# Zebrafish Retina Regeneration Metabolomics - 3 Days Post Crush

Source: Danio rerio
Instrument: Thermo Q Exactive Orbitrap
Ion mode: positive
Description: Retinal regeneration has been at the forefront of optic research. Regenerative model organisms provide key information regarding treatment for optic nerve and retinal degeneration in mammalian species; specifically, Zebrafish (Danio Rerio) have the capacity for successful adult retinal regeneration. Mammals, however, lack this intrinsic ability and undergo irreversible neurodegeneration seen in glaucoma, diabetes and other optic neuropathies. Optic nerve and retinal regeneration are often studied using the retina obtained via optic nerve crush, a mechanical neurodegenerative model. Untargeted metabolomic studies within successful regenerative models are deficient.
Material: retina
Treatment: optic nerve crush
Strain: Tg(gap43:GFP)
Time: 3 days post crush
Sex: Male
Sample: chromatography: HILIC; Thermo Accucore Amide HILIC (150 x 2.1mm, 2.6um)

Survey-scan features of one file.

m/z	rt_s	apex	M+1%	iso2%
156.964	387	4.8e6	-	-
102.055	387	4.1e6	6	-
189.123	388	3.0e7	9	-
120.066	388	2.8e7	5	-
217.107	388	5.8e6	-	-
246.145	388	5.0e6	-	-
365.105	389	2.7e7	14	-
176.092	389	1.4e7	-	-
162.076	389	5.6e6	-	-
184.073	389	4.4e6	6	-
212.103	390	4.3e8	-	-
146.117	390	2.8e7	7	-
360.150	390	3.6e6	13	-
213.106	391	1.2e8	0	-
234.085	392	1.1e7	9	-
262.128	392	5.0e6	12	-
212.098	393	1.5e7	-	-
212.097	393	1.1e7	-	-
214.107	393	1.1e7	8	-
212.108	393	9.1e6	-	-
96.068	393	7.6e6	6	-
214.110	393	7.6e6	12	-
212.095	393	5.2e6	-	-
168.113	393	4.4e6	10	-
130.050	394	4.8e7	-	-
212.097	394	9.7e6	-	-
147.076	395	1.8e8	-	-
212.109	395	6.0e6	-	-
170.118	396	6.7e6	10	-
175.108	396	4.6e6	9	-
130.050	397	2.7e8	0	1
162.112	397	4.9e7	-	-
365.105	397	2.1e7	14	2
84.045	397	8.5e6	4	-
191.103	397	5.1e6	9	-
707.221	397	4.4e6	31	-
357.134	397	4.4e6	14	8
147.076	398	4.4e8	0	1
148.080	398	2.4e7	2	-
109.060	398	1.6e7	-	-
101.071	398	6.4e6	6	-
130.050	399	2.5e8	0	1
131.053	399	1.3e7	2	-
198.087	399	8.0e6	-	-
229.155	399	7.7e6	11	-
264.119	399	7.3e6	11	-
385.129	399	5.4e6	14	5
106.050	399	3.7e6	4	9
169.058	401	8.7e7	5	1
144.102	401	1.3e7	8	-
191.040	401	5.8e6	6	-
185.032	402	5.8e6	6	7
132.102	402	3.7e6	7	-
132.077	403	2.6e7	-	-
151.048	403	1.2e7	6	-
152.032	403	9.8e6	5	-
263.160	403	4.0e6	12	-
155.081	404	7.9e6	8	-
114.092	404	7.6e6	-	-
217.107	405	5.6e6	-	-
130.050	408	1.5e8	-	-
434.126	408	9.6e6	16	-
198.087	408	5.7e6	9	2
192.024	408	4.3e6	-	-
148.060	409	4.4e8	5	1
176.103	409	7.7e7	6	1
159.076	409	4.7e7	6	1
198.085	409	2.4e7	2	1
102.055	409	2.2e7	4	-
170.042	409	1.6e7	5	-
84.045	409	1.4e7	5	-
155.043	409	7.5e6	4	-
166.053	409	5.3e6	5	4
214.059	409	4.1e6	6	7
133.061	410	8.3e6	4	-
148.060	411	2.9e8	8	1
238.045	411	1.2e7	-	-
184.073	411	9.8e6	6	-
185.165	411	6.5e6	12	-
216.063	412	2.4e7	5	-
241.155	412	4.6e6	16	-
202.064	413	1.2e8	0	5
348.070	414	4.5e7	10	1
203.068	414	9.2e6	3	4
264.119	415	9.9e6	10	-
401.106	415	5.1e6	16	8
198.089	416	4.0e7	6	1
226.119	416	1.3e7	10	-
132.077	418	1.4e7	-	-
173.021	418	4.6e6	-	-
365.139	420	1.4e7	16	5
308.091	421	7.1e7	10	4
290.134	421	9.0e6	11	1
330.073	421	8.8e6	11	4
231.170	421	7.8e6	12	-
258.110	428	7.7e6	9	1
349.054	428	5.8e6	11	1
351.176	434	4.1e6	15	-
114.092	437	7.5e6	-	-
258.110	439	6.7e8	9	1
